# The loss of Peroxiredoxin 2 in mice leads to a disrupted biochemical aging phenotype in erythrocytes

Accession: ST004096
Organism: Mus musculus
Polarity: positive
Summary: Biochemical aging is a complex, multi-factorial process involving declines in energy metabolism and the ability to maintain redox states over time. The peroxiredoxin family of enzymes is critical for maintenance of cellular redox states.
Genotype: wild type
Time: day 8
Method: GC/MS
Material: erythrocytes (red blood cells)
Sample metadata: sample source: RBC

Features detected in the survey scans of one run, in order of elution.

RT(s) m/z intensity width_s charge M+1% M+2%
465 145.9 8.4e4 2 - - -
465 70.1 6.4e4 2 - - -
465 281.2 1.9e5 2 - - -
465 133.1 1.0e5 2 - - -
465 191.0 7.5e4 3 - - -
465 280.6 6.1e4 3 - - -
466 74.1 8.4e4 3 - - -
466 140.2 6.2e4 1 1 19 -
467 156.3 9.5e4 1 - - -
468 146.7 1.4e5 2 - - -
468 209.2 8.7e4 4 - - -
468 95.9 7.0e4 2 - - -
469 151.1 1.5e5 1 - - -
469 205.7 7.3e4 2 - - -
469 299.1 7.3e4 2 - - -
469 177.1 6.3e4 3 - - -
469 56.3 1.6e5 1 - - -
469 267.1 8.7e4 1 - - -
469 188.5 8.2e4 2 - - -
469 96.3 7.4e4 2 - - -
469 143.3 7.1e4 1 - - -
469 265.2 6.2e4 2 - - -
470 189.1 1.8e5 1 - - -
470 102.9 1.3e5 2 - - -
470 115.1 1.1e5 1 - - -
470 116.1 1.0e5 1 - - -
470 206.2 1.0e5 2 - - -
470 63.1 9.8e4 1 - - -
470 51.1 7.9e4 2 - - -
470 70.1 7.5e4 2 - - -
470 71.2 6.8e4 2 - - -
470 67.0 6.8e4 1 - - -
470 371.2 6.6e4 1 - - -
470 145.2 6.0e4 2 - - -
470 168.3 5.8e4 1 - - -
470 104.1 2.7e5 1 - - -
470 90.0 2.2e5 1 - - -
470 72.1 2.1e5 1 - - -
470 55.1 1.7e5 1 - - -
470 79.1 1.5e5 1 - - -
470 89.3 1.5e5 2 - - -
470 148.2 1.4e5 4 - - -
470 119.1 1.4e5 1 - - -
470 285.1 1.3e5 1 1 26 -
470 221.2 1.3e5 1 - - -
470 117.0 1.3e5 1 - - -
470 69.0 1.2e5 4 - - -
470 103.1 1.1e5 1 - - -
470 168.0 1.0e5 2 - - -
470 134.1 9.1e4 1 - - -
470 308.1 8.1e4 1 - - -
470 106.1 8.0e4 1 - - -
470 53.1 7.0e4 1 - - -
470 52.1 6.6e4 2 - - -
470 76.1 1.3e5 2 - - -
470 149.2 8.4e4 4 - - -
470 131.0 7.1e4 3 - - -
472 170.2 1.2e5 2 1 17 -
472 169.5 6.0e4 1 - - -
473 190.1 1.4e5 2 - - -
473 234.2 7.8e4 1 1 17 -
473 233.2 2.1e5 1 - - -
473 146.5 1.3e5 1 - - -
473 133.0 1.3e5 1 - - -
473 77.3 1.2e5 3 - - -
473 189.1 1.2e5 1 - - -
473 55.0 1.0e5 2 - - -
473 145.9 9.4e4 1 - - -
473 245.1 9.1e4 1 - - -
473 175.2 7.2e4 1 - - -
473 205.0 6.7e4 1 - - -
473 176.2 6.5e4 2 - - -
473 206.6 2.0e5 1 - - -
473 221.2 7.9e4 1 - - -
473 55.2 7.1e4 1 - - -
474 96.0 6.9e4 1 - - -
475 205.3 7.4e4 1 - - -
476 191.2 7.6e4 2 - - -
477 148.7 6.1e4 5 - - -
478 59.2 8.3e4 1 - - -
479 72.2 9.2e4 3 - - -
479 149.1 6.0e4 2 - - -
479 146.6 1.2e5 2 - - -
480 281.0 1.0e5 3 - - -
480 206.4 1.0e5 3 - - -
481 66.1 6.0e4 3 - - -
481 282.1 5.9e4 2 - - -
481 71.3 5.8e4 2 - - -
482 281.3 7.3e4 2 - - -
484 193.2 1.3e5 2 - - -
484 191.2 8.7e4 3 - - -
484 71.2 8.4e4 2 - - -
484 192.2 8.3e4 3 - - -
484 178.2 7.8e4 1 - - -
484 160.2 7.8e4 1 - - -
484 298.2 7.3e4 1 - - -
484 102.1 7.1e4 2 - - -
484 66.1 6.3e4 1 - - -
484 190.2 6.3e4 2 - - -
484 180.1 2.2e5 1 - - -
484 208.2 2.1e5 2 - - -
484 71.6 2.0e5 1 - - -
484 76.1 1.7e5 2 - - -
484 59.1 1.7e5 1 1 10 24
484 72.1 1.6e5 2 - - -
484 271.2 1.4e5 1 - - -
484 133.1 1.4e5 2 - - -
484 179.1 1.4e5 1 - - -
484 104.0 1.2e5 1 - - -
484 103.0 1.2e5 1 - - -
484 91.1 1.1e5 1 - - -
484 131.1 9.8e4 2 - - -
484 132.2 8.7e4 1 - - -
484 269.2 8.3e4 1 - - -
484 190.7 8.3e4 2 - - -
484 299.3 7.4e4 1 - - -
484 58.2 7.2e4 2 - - -
484 122.0 6.2e4 1 - - -
484 51.1 6.0e4 1 - - -
485 146.1 1.3e5 2 - - -
485 151.0 7.0e4 1 - - -
485 57.1 6.7e4 1 - - -
485 70.0 6.0e4 1 - - -
485 78.1 9.2e4 2 - - -
486 205.1 8.8e4 2 - - -
487 206.4 1.6e5 3 - - -
487 218.2 1.3e5 1 1 16 14
487 100.1 1.3e5 1 - - -
487 70.1 6.6e4 1 - - -
487 146.0 6.3e4 1 - - -
487 69.1 9.9e4 4 - - -
487 188.1 6.2e4 2 - - -
488 96.1 9.8e4 3 - - -
488 205.6 5.8e4 2 - - -
489 155.1 1.9e5 2 - - -
489 154.5 2.1e5 1 - - -
489 229.3 9.2e4 1 - - -
489 57.2 6.1e4 2 - - -
489 258.2 2.0e5 1 - - -
489 146.4 1.2e5 2 - - -
489 59.1 1.2e5 2 - - -
489 133.1 1.1e5 1 1 14 -
489 71.2 1.0e5 1 - - -
489 58.1 9.0e4 1 - - -
489 153.0 6.5e4 1 - - -
489 131.1 5.9e4 2 - - -
489 65.9 9.1e4 3 - - -
489 154.1 8.8e4 2 - - -
490 140.1 1.1e5 1 - - -
490 282.2 6.3e4 3 - - -
491 209.2 1.0e5 1 - - -
492 96.1 9.4e4 2 - - -
492 192.1 6.6e4 1 - - -
493 146.3 6.8e4 1 - - -
493 314.1 9.3e4 1 - - -
493 315.2 6.1e4 1 - - -
494 149.3 6.2e4 1 - - -
495 96.1 9.1e4 3 - - -
496 206.6 2.0e5 2 - - -
496 283.1 7.0e4 1 - - -
497 221.3 1.2e5 1 - - -
497 132.8 7.4e4 2 - - -
497 221.0 6.2e4 2 - - -
497 69.0 7.8e4 10 - - -
498 263.1 1.6e5 1 - - -
498 264.2 6.9e4 1 - - -
498 146.2 9.3e4 2 - - -
499 133.1 5.8e4 2 - - -
500 191.1 6.2e4 2 - - -
500 148.1 9.8e4 6 - - -
501 66.1 5.9e4 1 - - -
501 132.9 6.8e4 2 - - -
501 74.9 1.9e5 2 - - -
501 146.5 1.1e5 2 - - -
501 148.9 6.6e4 1 - - -
502 206.7 2.5e5 2 - - -
502 191.2 7.0e4 2 - - -
502 76.8 9.7e4 3 - - -
503 281.1 9.2e4 2 - - -
503 143.1 8.6e4 2 - - -
503 115.2 2.1e5 1 - - -
503 292.1 6.9e4 1 - - -
503 116.3 6.2e4 1 - - -
503 171.1 6.1e4 1 - - -
503 314.2 6.0e4 2 - - -
503 72.3 1.0e5 4 - - -
503 99.9 1.0e5 1 - - -
503 114.5 8.2e4 2 - - -
504 96.1 8.5e4 2 - - -
504 206.5 1.7e5 1 - - -
504 148.1 1.0e5 6 - - -
505 191.1 7.2e4 4 - - -
506 146.7 1.9e5 2 - - -
506 148.8 8.5e4 1 - - -
507 133.1 8.5e4 2 - - -
508 209.1 9.0e4 2 - - -
508 96.2 8.1e4 2 - - -
509 260.4 1.3e5 1 1 22 15
509 74.2 9.9e4 3 - - -
509 154.1 6.0e4 2 - - -
